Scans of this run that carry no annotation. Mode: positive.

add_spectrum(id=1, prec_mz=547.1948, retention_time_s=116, Mz=[337.105,338.107,235.186,321.191,234.079,365.144,339.112,337.389,399.069,311.909,339.231,223.094,335.053,138.100], RelativeIntensity=[100,33,12,10,10,9,7,6,6,6,5,4,4,3])

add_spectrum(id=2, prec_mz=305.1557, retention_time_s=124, Mz=[163.109,223.085,109.028,270.144,282.009,220.953], RelativeIntensity=[100,100,98,98,78,35])

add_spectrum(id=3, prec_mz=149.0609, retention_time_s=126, Mz=[149.059,113.057], RelativeIntensity=[100,10])

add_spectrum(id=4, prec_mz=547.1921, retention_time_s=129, Mz=[337.110,233.078,338.120,204.133,403.066,234.040,301.083,185.082,163.079,306.142,219.104,249.103,365.143,322.136], RelativeIntensity=[100,20,16,8,8,8,7,7,7,6,6,6,5,5])

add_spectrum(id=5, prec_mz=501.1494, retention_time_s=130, Mz=[501.153,299.113,265.137,197.014,233.081,281.123,317.116,219.072,369.113,413.037,234.076,270.039,499.121,313.067], RelativeIntensity=[100,11,9,7,7,7,7,5,5,5,5,5,4,4])

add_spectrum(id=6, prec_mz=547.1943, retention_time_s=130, Mz=[337.103,338.102,337.045,253.114,323.046,334.173,365.128,233.079,324.064,371.094,169.059,251.141,312.984,336.980], RelativeIntensity=[100,34,27,15,14,14,13,12,12,12,12,11,11,10])

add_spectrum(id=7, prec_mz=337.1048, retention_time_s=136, Mz=[337.105,83.877,333.709,276.156], RelativeIntensity=[100,2,2,1])

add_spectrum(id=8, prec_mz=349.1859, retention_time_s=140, Mz=[333.209,285.075], RelativeIntensity=[100,98])

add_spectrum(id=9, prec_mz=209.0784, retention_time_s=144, Mz=[209.080,193.120,149.049,105.033,193.079,190.114,206.759], RelativeIntensity=[100,20,19,12,11,7,5])

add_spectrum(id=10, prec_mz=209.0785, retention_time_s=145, Mz=[209.076,149.056,109.105,207.055,193.084,108.086,105.037,163.115,95.085,190.071], RelativeIntensity=[100,11,8,7,6,6,5,5,4,2])

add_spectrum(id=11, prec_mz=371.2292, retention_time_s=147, Mz=[133.082,283.166,369.380,226.078,177.086,177.108,178.107,324.078,90.053,327.212,335.155,336.168,369.196,175.108], RelativeIntensity=[100,67,47,45,43,43,39,34,32,30,30,29,28,27])

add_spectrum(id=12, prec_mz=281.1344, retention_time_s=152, Mz=[265.252,99.120,223.127,265.134,247.248,111.119,190.991,143.108,243.052,187.120], RelativeIntensity=[100,77,72,59,52,51,49,45,44,39])

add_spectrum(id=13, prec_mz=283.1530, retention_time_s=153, Mz=[283.149,181.184,143.072,115.038,114.995,267.162,265.144,149.145,247.235,267.101,217.019,266.116,177.172,241.154], RelativeIntensity=[100,16,14,14,13,13,12,11,11,10,10,9,8,8])

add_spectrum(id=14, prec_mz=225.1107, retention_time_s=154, Mz=[225.109,207.119,133.104,209.148,143.106,208.117,178.092,115.100], RelativeIntensity=[100,22,21,14,12,10,10,5])

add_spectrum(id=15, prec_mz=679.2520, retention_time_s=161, Mz=[365.137,337.105,366.143,338.110,337.046,367.104], RelativeIntensity=[100,46,21,18,5,3])

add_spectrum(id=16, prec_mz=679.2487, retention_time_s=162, Mz=[365.135,337.104,366.135,338.106,337.030,243.088], RelativeIntensity=[100,51,18,7,4,3])

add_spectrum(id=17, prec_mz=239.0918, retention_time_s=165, Mz=[239.091,163.075,221.110,99.047,197.038,161.106,155.178,105.038,90.952,95.088,125.023,123.095,194.184,221.155], RelativeIntensity=[100,45,32,23,23,21,20,19,18,18,18,18,17,15])

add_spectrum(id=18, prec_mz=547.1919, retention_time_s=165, Mz=[337.105,338.108,233.083,339.112,271.074,333.115,365.149,163.075,243.064,323.128,267.049,245.068,241.994,337.170], RelativeIntensity=[100,26,20,8,6,6,6,6,6,6,6,6,5,5])

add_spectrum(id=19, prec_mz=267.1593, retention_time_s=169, Mz=[249.113,166.066,265.125,171.074,250.115,251.158,124.122,172.054,221.159,205.124,100.048,194.073,231.142,261.095], RelativeIntensity=[100,31,31,23,23,23,22,21,21,19,19,19,19,19])

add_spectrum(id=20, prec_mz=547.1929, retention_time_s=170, Mz=[337.105,338.092,233.084,365.138,281.106,431.094,117.073,247.083,477.278,547.194,265.083,277.058,113.960,245.128], RelativeIntensity=[100,33,10,9,7,7,7,6,6,6,5,5,5,4])

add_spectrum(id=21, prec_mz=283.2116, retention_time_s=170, Mz=[283.213,112.088,265.144,121.105,112.057,247.245,225.098,112.121,281.143,247.141,95.089,127.043,259.129,195.178], RelativeIntensity=[100,29,4,4,3,3,3,2,2,2,2,2,2,2])

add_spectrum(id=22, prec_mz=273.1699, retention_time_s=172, Mz=[273.166,88.023,99.044,255.181,133.050,245.050,219.095,111.114,201.082], RelativeIntensity=[100,25,23,20,16,15,15,13,11])

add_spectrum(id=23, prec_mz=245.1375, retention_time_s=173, Mz=[245.135,227.132,189.107,125.094,97.086,135.091,129.132,97.105,181.113,138.094,208.150,199.142,201.143,227.050], RelativeIntensity=[100,30,23,21,13,13,12,11,11,10,10,9,9,9])

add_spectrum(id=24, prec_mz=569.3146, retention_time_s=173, Mz=[569.322,249.109,337.103,365.106,307.152,347.159,256.197,245.127,178.051,261.050,267.164,251.094,285.136,417.121], RelativeIntensity=[100,45,40,18,18,17,17,16,16,15,15,14,14,14])

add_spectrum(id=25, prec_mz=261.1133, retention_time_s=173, Mz=[261.111,245.134,227.130,189.119,227.166,127.076,227.109,125.109,191.102,205.056,207.132,201.061,219.087,259.104], RelativeIntensity=[100,63,49,28,22,18,16,15,15,13,13,13,12,12])

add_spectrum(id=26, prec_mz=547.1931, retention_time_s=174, Mz=[337.105,233.081,285.123,338.100,337.045,249.112,286.131,235.085,115.960,354.178,293.145,338.038,167.072,285.049], RelativeIntensity=[100,26,23,20,14,13,10,9,6,6,6,6,6,5])

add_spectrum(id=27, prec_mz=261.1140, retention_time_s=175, Mz=[227.168,261.113,209.152,179.105,91.056,125.098,109.098,197.132,119.064,215.127,228.168,243.107,245.120,194.072], RelativeIntensity=[100,96,35,29,24,23,20,18,18,18,17,17,16,15])

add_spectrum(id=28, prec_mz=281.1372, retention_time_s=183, Mz=[265.117,205.126,165.086,163.147,279.162,99.050,121.074,139.046,149.039,262.140,191.090,195.175,183.102,281.140], RelativeIntensity=[100,74,69,66,59,58,58,55,55,54,52,47,44,42])

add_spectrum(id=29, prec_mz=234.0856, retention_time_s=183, Mz=[215.130,179.102,205.072,169.130,91.057,187.119,175.074,151.107,133.072,215.100,106.959,217.079,214.984,215.044], RelativeIntensity=[100,60,55,36,33,33,30,30,29,26,25,23,21,18])

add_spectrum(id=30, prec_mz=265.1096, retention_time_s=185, Mz=[173.063,205.069,217.085,205.093,207.101,249.119,207.126,249.146,248.102,263.131,218.083,229.141,246.142,245.012], RelativeIntensity=[100,47,42,37,35,35,34,30,29,28,27,26,25,24])

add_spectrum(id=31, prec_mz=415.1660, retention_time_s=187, Mz=[415.165,263.082,245.072,227.047,246.078,264.061,189.116,265.077,209.061,229.110,413.201,193.056,208.099,256.161], RelativeIntensity=[100,69,44,35,16,16,15,14,12,12,12,11,10,10])

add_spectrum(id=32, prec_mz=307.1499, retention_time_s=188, Mz=[307.151,155.073,241.056,292.192,177.054,143.073,229.036,305.174,122.069,207.177,127.033,107.090,194.094,284.047], RelativeIntensity=[100,5,5,5,5,5,4,4,4,4,4,4,4,3])

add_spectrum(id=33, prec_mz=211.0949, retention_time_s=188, Mz=[211.094,149.055,105.032,169.020,100.077,193.078,123.041,123.121,181.060,150.045,162.009,164.114,194.171,169.085], RelativeIntensity=[100,80,27,12,11,11,10,10,10,10,9,9,9,8])

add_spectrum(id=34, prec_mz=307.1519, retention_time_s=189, Mz=[307.153,175.122,137.043,305.112,269.136,136.079,162.077,193.086,289.140,173.052,209.038,215.035,167.042,197.135], RelativeIntensity=[100,8,8,8,8,7,7,6,6,6,5,5,5,5])

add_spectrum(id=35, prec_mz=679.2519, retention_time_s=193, Mz=[365.137,337.101,366.138,338.109,335.182,367.209,338.069,367.135,335.152,367.174,336.995], RelativeIntensity=[100,52,25,11,9,4,4,4,4,3,3])

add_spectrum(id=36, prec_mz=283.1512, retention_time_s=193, Mz=[283.150,265.142,247.238,265.258,265.242,137.095,281.175,217.173,177.100,202.117,231.175,97.092,183.036,81.066], RelativeIntensity=[100,16,16,15,15,13,13,12,12,11,11,11,11,10])

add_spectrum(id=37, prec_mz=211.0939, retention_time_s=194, Mz=[211.094,149.053,105.031,91.058,193.156,201.082,175.112,150.041,193.099,150.064,209.154,106.037], RelativeIntensity=[100,21,15,14,12,12,12,7,7,7,5,3])

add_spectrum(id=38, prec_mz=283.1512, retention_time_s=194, Mz=[247.225,105.035,141.148,189.012,153.133,178.065,171.113,123.031,169.197,263.100,123.077,195.174,264.208,91.055], RelativeIntensity=[100,99,72,69,66,62,61,60,60,58,58,57,57,53])

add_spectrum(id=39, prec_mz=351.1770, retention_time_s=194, Mz=[187.097,229.007,253.029,236.158,291.157,154.097,231.026,254.039,310.103,223.131,315.122,266.152,306.171,349.161], RelativeIntensity=[100,92,82,81,77,76,70,70,70,67,67,66,66,66])

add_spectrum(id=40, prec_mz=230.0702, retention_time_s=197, Mz=[105.033,149.058,215.022,197.013,150.064,160.990,106.042,212.096,145.021,163.030,207.052,160.938,161.998,213.075], RelativeIntensity=[100,61,50,50,48,19,18,18,13,12,12,10,9,9])

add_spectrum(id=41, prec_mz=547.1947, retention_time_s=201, Mz=[337.105,338.108,233.081,339.098], RelativeIntensity=[100,29,15,4])

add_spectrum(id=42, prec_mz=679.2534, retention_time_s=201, Mz=[365.138,337.107,366.137,338.115,367.142,365.029,365.073,337.164,175.114,235.144,367.218,677.318,337.996], RelativeIntensity=[100,54,25,12,9,6,6,5,4,4,4,4,3])

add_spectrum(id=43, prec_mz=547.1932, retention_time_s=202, Mz=[337.106,338.110,233.077,234.083], RelativeIntensity=[100,18,14,3])

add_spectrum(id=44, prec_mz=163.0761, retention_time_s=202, Mz=[105.034,113.959], RelativeIntensity=[100,18])

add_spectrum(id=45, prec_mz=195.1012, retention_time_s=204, Mz=[195.098,173.063,179.108,133.081], RelativeIntensity=[100,32,17,12])

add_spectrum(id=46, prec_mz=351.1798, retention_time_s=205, Mz=[235.098,332.222,349.189,189.039,245.070,274.077,193.120,293.123,218.113,335.223,331.998,277.104,307.144,209.069], RelativeIntensity=[100,35,34,30,24,24,23,23,22,22,22,22,22,21])

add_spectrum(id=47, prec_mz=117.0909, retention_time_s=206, Mz=[117.083,117.095,117.059], RelativeIntensity=[100,93,22])

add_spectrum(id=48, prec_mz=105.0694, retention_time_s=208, Mz=[105.071,93.246], RelativeIntensity=[100,3])

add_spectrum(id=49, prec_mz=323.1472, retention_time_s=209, Mz=[323.151,321.162,153.137,307.123,317.094,145.069,191.107,141.067,278.226,149.097,153.012,321.209,249.237,318.096], RelativeIntensity=[100,38,29,27,22,21,20,18,18,17,16,15,14,14])

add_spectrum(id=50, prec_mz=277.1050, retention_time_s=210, Mz=[277.106,165.117,275.205,158.113,138.122,163.112,188.120,261.128,163.139,236.089,209.074,215.015,221.124,126.871], RelativeIntensity=[100,17,15,15,13,13,13,13,12,11,11,9,8,4])

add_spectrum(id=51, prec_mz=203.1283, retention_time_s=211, Mz=[203.125,97.092,111.123,139.114,167.091,184.139,157.106,95.078,185.100,125.097,140.111,93.073], RelativeIntensity=[100,10,10,10,10,9,8,8,8,7,7,6])

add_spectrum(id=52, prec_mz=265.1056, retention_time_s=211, Mz=[265.106,95.085,150.101,249.184,105.036,247.157,249.147,181.083,218.189,121.063,215.029,247.090,219.147], RelativeIntensity=[100,9,6,6,5,5,5,5,4,4,4,4,4])

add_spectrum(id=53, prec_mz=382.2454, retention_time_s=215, Mz=[308.232,290.214,365.234,107.077,159.111,250.171,307.094,271.133,364.227,171.104,95.049,123.043,149.062,263.092], RelativeIntensity=[100,99,95,91,89,84,84,81,81,77,76,71,71,71])

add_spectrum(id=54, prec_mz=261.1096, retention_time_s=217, Mz=[129.094,222.105,205.039,213.974,215.038,170.089,259.125,95.071,173.107,219.035,197.122,134.099], RelativeIntensity=[100,95,88,76,71,66,62,53,49,46,34,14])

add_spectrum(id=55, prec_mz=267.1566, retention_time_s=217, Mz=[267.153,133.097,165.141,250.181,151.077,152.108,151.117,231.092,177.089,225.064,263.057,215.031,265.146,249.185], RelativeIntensity=[100,19,18,18,15,15,14,14,14,13,11,11,11,10])

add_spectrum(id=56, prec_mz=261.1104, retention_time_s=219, Mz=[261.107,226.126,155.074,206.982,225.138,197.019,101.061,226.173,223.138,187.223], RelativeIntensity=[100,13,12,11,10,10,9,9,7,5])

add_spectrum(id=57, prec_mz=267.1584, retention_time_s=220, Mz=[167.152,113.061,250.111,208.061,197.125,170.100,198.006,105.037,121.105,187.100,250.188,231.147,181.090,213.120], RelativeIntensity=[100,87,79,78,76,74,72,71,71,65,65,59,53,47])

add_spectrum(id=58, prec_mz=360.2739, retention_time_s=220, Mz=[360.274,163.073,246.168,358.219,100.040,173.119,246.133,125.100,358.259,224.131,242.106,325.256,309.204,170.112], RelativeIntensity=[100,45,35,15,12,12,10,9,9,9,8,8,8,8])

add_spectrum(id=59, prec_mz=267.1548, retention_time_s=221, Mz=[85.024,249.137,191.114,251.206,203.073,161.066,249.190,129.018,197.119,207.095,251.113,248.176,187.144,259.052], RelativeIntensity=[100,93,90,88,83,77,75,74,57,57,49,33,26,23])

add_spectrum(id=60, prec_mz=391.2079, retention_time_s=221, Mz=[389.255,389.190,373.183,227.136,230.113,153.087,217.146,269.123,249.114,189.105,245.130,259.068,373.212,309.060], RelativeIntensity=[100,27,22,11,11,10,9,9,9,9,9,9,9,9])

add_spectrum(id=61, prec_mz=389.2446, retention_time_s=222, Mz=[389.246,172.136,387.272,355.167,299.120,191.065,273.056,293.221,130.050,189.055,259.063,202.102,355.110,233.054], RelativeIntensity=[100,11,10,10,8,8,8,8,7,7,7,7,7,6])

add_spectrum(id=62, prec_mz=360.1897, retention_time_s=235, Mz=[163.077,173.105,200.126,229.190,358.223,358.247,197.003,305.194,242.123,105.031,133.098,164.081,192.117,163.042], RelativeIntensity=[100,16,16,15,13,13,12,12,12,11,11,11,11,11])

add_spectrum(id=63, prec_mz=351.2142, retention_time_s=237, Mz=[351.210,349.164,155.066,349.091,349.198,141.065,333.286,236.097,121.070,277.224,249.145,305.173,333.261,190.087], RelativeIntensity=[100,16,16,15,13,13,13,12,12,12,11,11,11,10])

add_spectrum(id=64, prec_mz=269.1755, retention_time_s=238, Mz=[269.172,159.120,149.135,195.139,251.205,179.150,180.148,95.053,177.125,131.088,95.091,160.108,251.175,228.981], RelativeIntensity=[100,52,26,25,23,19,17,17,14,13,12,11,11,11])

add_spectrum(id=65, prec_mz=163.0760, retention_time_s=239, Mz=[163.076,105.034], RelativeIntensity=[100,26])

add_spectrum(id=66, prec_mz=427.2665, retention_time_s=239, Mz=[427.265,425.231,425.268,155.105,195.126,291.125,176.143,223.063,135.122,303.204,408.277,210.084,170.153,215.090], RelativeIntensity=[100,17,15,8,8,6,6,6,6,5,5,5,5,5])

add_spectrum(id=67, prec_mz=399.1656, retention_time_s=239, Mz=[149.063,397.228,149.043,101.021,194.033,261.183,293.091,189.081,313.062,211.136,397.130,127.038,145.052,397.153], RelativeIntensity=[100,90,64,38,38,36,33,33,33,30,30,29,29,29])

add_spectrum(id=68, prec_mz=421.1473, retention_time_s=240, Mz=[421.148,419.203,262.113,401.208,168.039,323.133,305.095,248.164,193.117,251.147,100.082,291.204,159.086,205.051], RelativeIntensity=[100,22,15,13,12,11,11,11,11,11,10,10,10,10])

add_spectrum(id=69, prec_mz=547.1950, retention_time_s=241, Mz=[337.108,309.193,338.116,307.141,261.094,309.164,276.034,545.248,265.121,427.230,268.189,233.051,545.303,236.190], RelativeIntensity=[100,21,20,19,18,17,16,12,11,11,11,11,11,10])

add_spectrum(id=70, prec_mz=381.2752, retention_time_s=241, Mz=[381.270,365.225,379.176,210.105,205.124,113.062,193.132,279.130,361.211,366.283,247.182,284.170,191.070,335.275], RelativeIntensity=[100,29,24,24,23,22,22,21,20,20,19,19,19,18])

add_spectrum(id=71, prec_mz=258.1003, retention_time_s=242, Mz=[258.103,163.076,164.076,215.020,160.993,105.032,197.014,191.063,240.129,241.143,240.175,179.001,197.149,106.040], RelativeIntensity=[100,91,73,57,51,46,30,26,17,16,11,11,11,10])

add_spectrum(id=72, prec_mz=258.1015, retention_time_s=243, Mz=[164.080,163.078,105.034,179.002,197.009,215.031,240.130,191.110,233.023,191.058,239.235,241.128,178.980,189.112], RelativeIntensity=[100,66,57,41,41,28,27,20,17,16,16,16,15,15])

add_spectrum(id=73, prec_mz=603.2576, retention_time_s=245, Mz=[365.136,261.111,366.139,262.116,365.036,366.209,601.355,367.126,367.177], RelativeIntensity=[100,34,21,11,6,5,3,3,3])

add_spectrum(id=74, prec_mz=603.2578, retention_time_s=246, Mz=[365.137,261.109,366.139,262.120,365.059,363.179,367.146,367.207,261.070], RelativeIntensity=[100,34,20,6,5,3,3,3,3])

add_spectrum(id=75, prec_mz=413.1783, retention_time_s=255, Mz=[149.059,203.089,193.091,247.130,212.164,307.117,225.074,89.063,411.230,411.338,180.060,293.185,314.171,293.211], RelativeIntensity=[100,66,62,48,30,26,26,25,25,24,23,23,22,21])

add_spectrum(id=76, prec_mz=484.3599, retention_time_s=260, Mz=[299.243,298.234,280.231,468.325,261.040,227.122,172.132,482.246,195.108,305.185,482.354,295.228,442.194,465.336], RelativeIntensity=[100,84,81,68,67,64,61,61,56,54,54,51,51,51])

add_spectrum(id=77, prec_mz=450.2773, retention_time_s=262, Mz=[448.258,295.222,227.132,448.298,200.151,432.294,228.111,213.123,216.063,122.022,292.201,415.234,197.111,448.047], RelativeIntensity=[100,93,85,80,71,70,67,64,64,61,59,59,57,57])

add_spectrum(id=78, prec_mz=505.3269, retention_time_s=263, Mz=[505.332,261.110,503.354,265.146,222.142,181.070,153.090,503.202,312.252,151.031,189.080,361.294,503.290,267.084], RelativeIntensity=[100,8,8,7,7,6,6,6,6,6,5,5,5,5])

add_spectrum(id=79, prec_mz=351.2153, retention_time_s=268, Mz=[351.212,349.199,349.272,293.155,95.085,165.119,295.148,177.088,144.089,222.115,141.151,168.082,180.111,192.121], RelativeIntensity=[100,9,8,7,7,6,6,6,5,5,5,4,4,4])

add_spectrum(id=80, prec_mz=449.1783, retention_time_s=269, Mz=[449.179,447.253,447.210,447.301,261.151,261.121,333.198,431.234,233.063,312.256,275.069,195.092,212.153,134.069], RelativeIntensity=[100,21,19,15,13,13,12,11,10,10,10,9,9,9])

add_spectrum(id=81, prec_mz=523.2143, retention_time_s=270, Mz=[523.218,463.179,403.171,283.133,201.129,464.179,404.173,521.307,343.153,521.232,143.086,237.141,95.049,365.129], RelativeIntensity=[100,20,17,15,11,11,10,8,8,6,6,6,6,6])

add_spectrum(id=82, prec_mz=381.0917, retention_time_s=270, Mz=[381.089,233.088,379.174,149.062,107.084,175.086,345.216,379.232,188.142,97.100,265.101,267.162,350.124,172.115], RelativeIntensity=[100,21,18,13,11,11,10,10,9,9,9,9,8,8])

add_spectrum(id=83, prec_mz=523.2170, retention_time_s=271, Mz=[523.220,403.176,521.351,201.122,117.068,404.173,311.226,262.086,463.195,521.279,255.108,159.117,231.132,415.313], RelativeIntensity=[100,32,23,19,18,15,13,12,12,12,11,11,11,11])

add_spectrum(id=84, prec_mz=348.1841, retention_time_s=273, Mz=[348.180,95.089,226.136,105.027,331.184,177.065,105.069,328.210,241.035,263.178,97.083,163.082,104.999,133.025], RelativeIntensity=[100,39,36,32,27,23,23,23,21,20,20,20,19,19])

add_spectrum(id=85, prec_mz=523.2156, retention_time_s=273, Mz=[523.219,403.162,463.200,521.333,520.299,239.090,261.112,285.066,337.083,521.293,283.147,191.114,202.140,318.093], RelativeIntensity=[100,28,23,23,20,18,18,16,16,16,15,15,15,15])

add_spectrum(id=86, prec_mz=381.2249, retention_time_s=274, Mz=[347.180,379.238,335.218,347.227,379.214,249.149,137.103,93.068,379.154,365.206,277.202,209.061,292.211,306.200], RelativeIntensity=[100,91,85,75,74,73,65,64,63,62,61,60,60,60])

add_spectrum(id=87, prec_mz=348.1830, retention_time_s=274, Mz=[348.185,329.189,137.068,346.237,235.026,157.125,252.085,328.191,258.190,233.169,274.141,291.187,179.134,333.167], RelativeIntensity=[100,55,23,21,19,17,17,17,17,16,16,16,15,14])

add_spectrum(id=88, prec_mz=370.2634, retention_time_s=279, Mz=[368.247,353.273,355.264,368.122,191.140,353.132,275.193,324.216,95.051,195.102,333.206,351.255,355.216,335.130], RelativeIntensity=[100,72,56,48,43,43,42,39,38,38,38,38,38,37])

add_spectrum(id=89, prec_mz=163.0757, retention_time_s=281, Mz=[163.073,105.034,105.011,121.037,111.005,106.039], RelativeIntensity=[100,43,15,14,11,9])

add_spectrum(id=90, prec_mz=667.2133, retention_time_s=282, Mz=[337.104,353.099,354.109,338.100,358.296,335.183,335.220,369.177,337.021,336.198,339.179,353.191,333.198,609.257], RelativeIntensity=[100,79,27,15,12,10,7,6,5,5,4,4,4,4])

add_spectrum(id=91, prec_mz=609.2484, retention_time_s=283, Mz=[609.247,549.217,489.204,337.112,607.281,429.195,227.141,309.112,295.187,169.096,490.205,307.053,395.217,143.079], RelativeIntensity=[100,17,14,10,9,8,8,7,6,5,5,5,5,5])

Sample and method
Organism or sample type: Homo sapiens
MS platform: maXis
Study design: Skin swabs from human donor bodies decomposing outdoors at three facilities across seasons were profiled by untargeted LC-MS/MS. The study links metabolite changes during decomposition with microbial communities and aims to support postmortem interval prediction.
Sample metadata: material: skin swab; extract: 80% methanol; method: reverse phase C18, positive ESI, maXis II; clinical group: deceased; treatment: decomposition of donor body outdoors
Dataset: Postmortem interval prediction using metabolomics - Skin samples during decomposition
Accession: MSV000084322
